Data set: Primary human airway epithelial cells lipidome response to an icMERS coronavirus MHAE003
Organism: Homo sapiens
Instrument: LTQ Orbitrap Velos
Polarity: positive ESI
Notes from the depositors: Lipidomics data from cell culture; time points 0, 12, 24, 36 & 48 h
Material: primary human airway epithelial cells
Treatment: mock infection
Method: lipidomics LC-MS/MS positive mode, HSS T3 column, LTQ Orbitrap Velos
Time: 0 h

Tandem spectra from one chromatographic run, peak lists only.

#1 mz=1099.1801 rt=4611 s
mz: [594.7742, 986.2181, 1043.1230, 1046.4857, 1063.5948, 1064.2919, 1080.4626, 1081.3336, 1082.3104]
intensity: [5, 2, 3, 3, 5, 9, 4, 21, 100]

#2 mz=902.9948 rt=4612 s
mz: [356.4281, 577.7739, 590.8380, 591.9463, 601.7863, 603.6738, 605.7913, 629.6591, 646.8958, 666.9769, 885.2072, 886.1604]
intensity: [16, 7, 24, 6, 7, 97, 7, 7, 11, 6, 88, 100]

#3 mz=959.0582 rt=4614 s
mz: [618.8637, 646.8678, 647.8616, 659.6840, 899.1500, 924.1267, 929.2693, 940.3392, 941.2336, 942.2280, 943.0542]
intensity: [3, 23, 11, 7, 6, 12, 5, 7, 69, 100, 5]

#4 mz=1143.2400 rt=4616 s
mz: [239.1702, 352.6799, 523.2052, 580.4475, 582.6760, 590.7809, 592.7905, 606.7697, 625.6770, 676.0171, 794.9198, 802.1848, 828.0265, 844.8334, 846.9456, 888.9694, 891.7394, 901.2570, 923.1270, 1011.5013, 1013.3053, 1038.2151, 1039.3286, 1052.6171, 1067.2937, 1072.9049, 1083.2865, 1087.2693, 1088.3182, 1100.7319, 1111.5657, 1125.3975, 1126.2167, 1127.4761, 1128.3947, 1141.3322]
intensity: [9, 4, 9, 6, 20, 6, 4, 65, 5, 5, 7, 8, 6, 10, 4, 4, 18, 5, 4, 5, 4, 4, 9, 5, 8, 6, 29, 12, 11, 8, 4, 100, 27, 11, 5, 6]

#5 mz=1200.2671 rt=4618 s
mz: [470.5023, 494.5973, 513.7243, 518.0444, 638.7234, 639.9076, 640.8159, 654.8708, 695.9949, 738.7113, 863.3162, 964.1372, 999.4218, 1025.0892, 1041.9965, 1045.7329, 1067.4768, 1100.3273, 1104.3488, 1114.1973, 1136.3490, 1141.5646, 1143.5426, 1144.4390, 1145.2673, 1146.3420, 1148.3953, 1154.6035, 1164.6210, 1165.7015, 1166.4728, 1169.7826, 1171.8483, 1183.4808, 1184.2542, 1186.0231]
intensity: [5, 5, 5, 7, 5, 15, 16, 8, 8, 9, 8, 8, 5, 9, 5, 6, 5, 9, 5, 12, 6, 21, 22, 6, 50, 7, 11, 8, 11, 13, 12, 6, 6, 100, 13, 6]

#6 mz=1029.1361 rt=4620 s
mz: [106.9039, 109.1021, 135.0686, 184.0725, 215.7798, 274.9941, 282.2354, 374.7637, 469.1265, 533.3687, 823.3941, 1029.1240]
intensity: [4, 3, 3, 10, 3, 3, 4, 3, 3, 3, 4, 100]

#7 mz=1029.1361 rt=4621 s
mz: [352.3992, 594.8755, 602.7488, 650.9828, 701.8488, 717.1031, 742.9781, 744.6559, 769.7678, 792.5582, 806.9446, 809.6909, 873.1064, 901.2557, 913.3845, 916.0244, 927.8474, 932.0831, 943.9944, 955.5013, 956.8733, 969.1825, 970.0842, 971.1162, 972.1582, 979.1653, 982.2836, 983.2412, 985.6992, 993.1979, 994.1792, 998.2571, 999.1932, 1010.6038, 1011.3123, 1012.2448]
intensity: [4, 4, 6, 5, 4, 5, 3, 3, 4, 3, 4, 3, 8, 4, 5, 5, 3, 4, 5, 4, 4, 12, 9, 13, 7, 4, 3, 4, 9, 12, 6, 4, 5, 22, 99, 100]

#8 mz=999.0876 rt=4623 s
mz: [319.3643, 328.3903, 452.6689, 549.6391, 574.7922, 644.9319, 689.0341, 703.8333, 720.6716, 732.9310, 743.8926, 747.7681, 748.6746, 756.6064, 793.0282, 815.8398, 859.2278, 869.9119, 879.9325, 884.0454, 901.1713, 938.8203, 940.0199, 941.1110, 942.2164, 943.2961, 944.5347, 955.2120, 957.2747, 963.3755, 964.3782, 967.3214, 968.8132, 975.6902, 981.2318, 982.2450]
intensity: [2, 2, 3, 3, 2, 2, 4, 3, 3, 2, 3, 2, 2, 3, 2, 5, 3, 2, 4, 4, 14, 8, 8, 12, 9, 7, 4, 5, 8, 9, 7, 2, 7, 3, 100, 77]

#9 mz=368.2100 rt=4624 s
mz: [132.1151, 308.1914, 309.2950, 310.2372, 333.3391, 349.3797, 350.3792, 351.3375]
intensity: [100, 5, 3, 3, 2, 4, 16, 7]

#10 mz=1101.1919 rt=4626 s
mz: [429.8578, 595.7075, 596.7950, 597.7327, 600.7629, 607.8041, 609.8735, 679.4774, 696.2147, 730.8943, 752.0686, 754.7570, 779.9399, 782.7316, 808.8691, 819.8862, 833.8695, 835.1039, 840.0055, 864.2067, 869.9775, 964.5022, 976.0262, 978.2611, 982.1265, 999.5483, 1030.3729, 1041.2852, 1042.1421, 1043.1460, 1058.0895, 1060.1349, 1067.7178, 1072.5364, 1084.3737, 1085.4365]
intensity: [3, 6, 5, 11, 4, 14, 4, 4, 6, 5, 5, 4, 5, 4, 4, 10, 5, 4, 4, 10, 4, 6, 3, 3, 4, 6, 6, 5, 11, 11, 3, 7, 9, 7, 100, 30]

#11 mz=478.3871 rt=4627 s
mz: [102.1274, 109.1000, 112.1458, 167.9917, 197.8354, 263.9008, 281.9097, 304.9050, 310.8546, 322.9137, 351.3598, 360.8375, 418.8527, 419.8513]
intensity: [19, 6, 4, 4, 4, 17, 7, 16, 4, 33, 4, 51, 7, 100]

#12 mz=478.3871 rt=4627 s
mz: [137.0720, 142.1199, 151.1077, 165.0816, 183.1296, 207.2444, 221.1523, 279.2561, 282.3545, 295.1742, 323.2438, 329.2076, 337.3385, 347.3039, 362.3714, 368.3179, 394.6875, 402.1748, 414.3576, 417.4951, 418.3613, 419.4185, 420.3011, 421.2303, 422.3224, 423.3095, 431.6515, 432.6588, 435.7445, 442.3656, 443.4396, 450.4813, 459.4189, 460.4491, 461.4067, 469.3319]
intensity: [4, 3, 5, 4, 4, 3, 4, 3, 3, 4, 3, 4, 23, 3, 3, 3, 4, 5, 3, 6, 21, 14, 12, 11, 7, 5, 5, 4, 3, 13, 12, 5, 12, 100, 61, 5]

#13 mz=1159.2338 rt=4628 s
mz: [111.0249, 139.8342, 174.9859, 186.8968, 237.2921, 295.8124, 552.6044, 580.6348, 595.3739, 598.8157, 608.6675, 614.5272, 765.7507, 939.4231, 1010.1680, 1081.1509, 1119.4331]
intensity: [14, 17, 15, 16, 14, 15, 80, 38, 16, 20, 100, 26, 19, 20, 18, 16, 18]

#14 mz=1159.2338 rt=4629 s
mz: [524.7231, 534.8926, 552.6807, 553.5262, 558.7547, 564.9350, 580.7766, 608.7820, 614.5882, 636.8894, 882.6396, 892.2042, 896.0200, 974.0320, 977.3375, 1044.4636, 1062.4609, 1068.6816, 1074.3372, 1076.4448, 1100.1403, 1101.1002, 1102.4691, 1104.1187, 1124.4752, 1130.3623, 1142.4060, 1143.5966]
intensity: [3, 3, 59, 2, 2, 3, 18, 100, 10, 13, 3, 2, 2, 3, 2, 5, 4, 2, 3, 4, 4, 6, 3, 4, 2, 2, 38, 5]

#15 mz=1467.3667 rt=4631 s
mz: [433.6563, 543.7722, 552.5679, 636.7966, 681.1187, 798.0791, 831.9774, 860.2780, 861.1315, 862.9661, 864.0483, 875.3772, 877.3871, 890.8865, 892.1195, 893.8580, 906.0570, 907.5638, 917.2319, 961.0817, 1105.0969, 1165.4318, 1214.1937, 1227.5371, 1357.2609, 1366.4552, 1382.0077, 1407.8214, 1408.9583, 1411.8220, 1412.6235, 1422.6646, 1432.7534, 1449.7345, 1450.6385, 1451.6903]
intensity: [6, 6, 9, 7, 9, 5, 7, 8, 12, 10, 8, 17, 10, 19, 14, 7, 10, 9, 31, 6, 6, 6, 8, 10, 6, 14, 9, 6, 8, 11, 6, 6, 7, 19, 33, 100]

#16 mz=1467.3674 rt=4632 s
mz: [335.2763, 557.6301, 794.0786, 818.0837, 824.0510, 863.0336, 864.0421, 875.8059, 879.7777, 905.2316, 906.0302, 907.1541, 918.2904, 919.2284, 933.1410, 934.0098, 942.4977, 954.1425, 972.3624, 1158.3478, 1235.7952, 1237.1918, 1240.5511, 1267.3003, 1303.6421, 1315.7389, 1334.9291, 1386.4331, 1393.7625, 1406.8834, 1408.2548, 1409.8383, 1448.8201, 1449.8213, 1450.6124, 1451.2330]
intensity: [8, 10, 7, 9, 11, 25, 12, 14, 12, 23, 51, 32, 7, 8, 9, 12, 7, 12, 7, 9, 8, 10, 9, 9, 11, 9, 10, 7, 8, 24, 8, 11, 29, 44, 100, 13]

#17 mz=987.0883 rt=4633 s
mz: [579.5233, 650.8638, 675.1931, 687.8781, 873.7289, 902.0967, 927.3630, 929.1377, 930.3208, 931.2266, 952.2863, 958.3761, 968.1727, 969.2518, 970.2192, 971.2491]
intensity: [2, 2, 6, 6, 2, 3, 4, 2, 4, 3, 2, 3, 10, 51, 100, 3]

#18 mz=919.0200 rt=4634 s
mz: [282.3147, 283.3188, 296.3303, 297.3339, 300.3252, 301.3288, 302.3320, 328.3568, 329.3596, 338.3770, 339.3810, 352.3929, 353.3965, 356.3880, 357.3910, 358.3938, 900.0056, 901.0089, 917.4774, 919.0201]
intensity: [2, 1, 5, 3, 21, 11, 1, 2, 1, 5, 3, 9, 7, 39, 28, 4, 9, 5, 1, 100]

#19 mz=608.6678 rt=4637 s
mz: [296.3807, 352.4839, 590.8306, 591.8338]
intensity: [17, 26, 100, 45]

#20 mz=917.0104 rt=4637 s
mz: [282.3143, 296.3301, 300.3250, 328.3558, 338.3769, 352.3924, 356.3877, 899.0002, 917.0120]
intensity: [1, 3, 14, 1, 4, 7, 30, 5, 100]

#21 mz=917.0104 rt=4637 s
mz: [300.3260, 338.4087, 352.4097, 356.4148, 357.4119, 899.2061, 900.1974]
intensity: [33, 12, 14, 100, 10, 99, 37]

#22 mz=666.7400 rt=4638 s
mz: [647.9734, 648.9504]
intensity: [100, 17]

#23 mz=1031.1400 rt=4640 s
mz: [131.1054, 171.9590, 184.0723, 194.2117, 206.1637, 254.9116, 275.9091, 307.3091, 342.4105, 463.6753, 466.1764, 542.8809, 616.2638, 624.3004, 726.5626, 758.2693, 763.9629, 909.2250, 932.9759, 945.0864]
intensity: [11, 10, 100, 10, 10, 10, 10, 10, 11, 10, 9, 13, 9, 11, 11, 13, 10, 10, 16, 14]

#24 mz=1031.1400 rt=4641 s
mz: [282.3288, 383.3539, 482.4063, 483.4236, 567.9058, 576.9989, 583.6888, 634.8942, 644.0983, 662.8989, 694.7911, 708.7617, 717.9702, 718.6199, 731.6503, 761.7068, 763.5405, 790.9916, 798.8524, 828.3613, 866.8718, 933.2250, 934.2524, 944.1471, 946.0665, 946.7190, 967.9805, 971.0284, 971.8752, 986.4475, 997.1172, 999.2296, 1012.2159, 1013.2705, 1014.3308]
intensity: [6, 8, 9, 7, 6, 6, 6, 13, 9, 10, 8, 14, 8, 9, 10, 6, 8, 9, 7, 8, 8, 6, 15, 10, 22, 6, 7, 29, 14, 6, 11, 9, 27, 100, 82]

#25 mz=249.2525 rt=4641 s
mz: [118.1223, 132.1379, 192.1374, 232.1689]
intensity: [37, 100, 5, 3]

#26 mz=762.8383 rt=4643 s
mz: [184.0728, 185.0764, 186.0772, 300.3250, 338.3772, 356.3879, 762.8427]
intensity: [72, 16, 6, 3, 3, 100, 42]

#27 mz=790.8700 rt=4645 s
mz: [184.1169, 328.3973, 534.7577, 535.7622, 554.8123, 605.6704, 606.2963, 660.9105, 703.0592, 730.7079, 747.7554, 773.0020, 774.0115]
intensity: [5, 4, 11, 5, 2, 100, 6, 4, 3, 2, 2, 38, 32]

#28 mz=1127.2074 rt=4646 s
mz: [521.5612, 538.7928, 591.9984, 605.5592, 606.9930, 623.6741, 686.5149, 715.0322, 730.9740, 843.2653, 844.1676, 981.0024, 1014.3131, 1024.4238, 1053.4548, 1057.3951, 1059.3815, 1067.8667, 1070.4332, 1071.3860, 1081.0996, 1083.9065, 1092.4058, 1097.2659, 1098.2667, 1099.5566, 1109.3303, 1110.2640]
intensity: [6, 36, 5, 5, 5, 5, 5, 5, 6, 5, 6, 6, 9, 7, 9, 5, 11, 6, 5, 8, 7, 7, 20, 27, 6, 5, 100, 32]

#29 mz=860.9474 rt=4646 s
mz: [184.0730, 282.3149, 296.3304, 300.3253, 324.3622, 328.3571, 338.3772, 352.3928, 356.3880, 576.6461, 814.8723, 842.9404, 860.9500]
intensity: [1, 2, 5, 19, 1, 2, 1, 3, 11, 1, 1, 4, 100]

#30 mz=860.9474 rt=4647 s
mz: [300.3358, 328.3757, 356.4263, 576.8004, 675.7253, 814.9989, 843.0990, 844.0922]
intensity: [50, 5, 42, 5, 5, 6, 100, 33]
